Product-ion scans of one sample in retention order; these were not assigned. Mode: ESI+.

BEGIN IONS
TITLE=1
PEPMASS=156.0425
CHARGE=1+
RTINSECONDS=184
72.937 413
73.938 15
74.097 181
90.948 184
108.959 20
113.964 494
115.964 62
130.063 128
131.974 247
132.958 44
150.969 56
156.042 999
END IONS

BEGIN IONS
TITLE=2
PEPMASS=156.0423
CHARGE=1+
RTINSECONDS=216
72.081 27
72.937 479
74.097 234
90.948 205
108.959 27
113.964 602
115.964 97
130.063 145
131.974 353
132.959 41
133.975 21
150.969 26
156.042 999
END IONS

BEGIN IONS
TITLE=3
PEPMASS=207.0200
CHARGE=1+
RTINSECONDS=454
115.964 999
116.972 57
133.975 334
165.991 48
184.002 103
END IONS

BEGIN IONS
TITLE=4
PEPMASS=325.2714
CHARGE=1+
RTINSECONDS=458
84.971 23
233.900 103
261.893 104
325.272 999
END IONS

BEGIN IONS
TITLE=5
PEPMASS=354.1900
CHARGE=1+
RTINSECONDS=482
91.057 374
113.964 111
115.964 366
116.972 517
116.984 357
131.001 420
143.001 124
145.016 140
157.016 298
158.996 298
173.011 595
174.990 981
177.006 384
181.052 114
185.011 156
187.027 251
189.006 999
199.027 105
203.021 279
209.084 131
313.167 155
331.179 308
END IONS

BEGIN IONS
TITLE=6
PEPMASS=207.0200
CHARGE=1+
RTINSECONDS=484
115.964 999
116.973 53
133.975 366
156.991 30
165.991 54
184.002 103
END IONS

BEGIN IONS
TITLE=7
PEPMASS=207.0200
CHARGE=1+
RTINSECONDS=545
115.964 999
116.972 60
133.975 352
156.991 32
165.991 64
184.002 101
END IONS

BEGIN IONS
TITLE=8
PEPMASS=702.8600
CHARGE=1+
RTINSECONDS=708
90.977 502
158.964 511
226.952 999
362.928 158
END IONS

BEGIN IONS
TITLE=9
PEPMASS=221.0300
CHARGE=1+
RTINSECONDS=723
84.960 61
138.959 45
154.029 122
156.970 193
198.019 999
END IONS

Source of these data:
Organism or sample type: Mus musculus
Acquired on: Q Exactive
Preparation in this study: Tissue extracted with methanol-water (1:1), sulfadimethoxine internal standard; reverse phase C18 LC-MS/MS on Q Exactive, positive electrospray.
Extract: methanol-water (1:1)
Method: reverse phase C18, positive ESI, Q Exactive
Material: gallbladder
Study: ABX 3D Mouse Plates 1-16
Tags: 3DMouse
MassIVE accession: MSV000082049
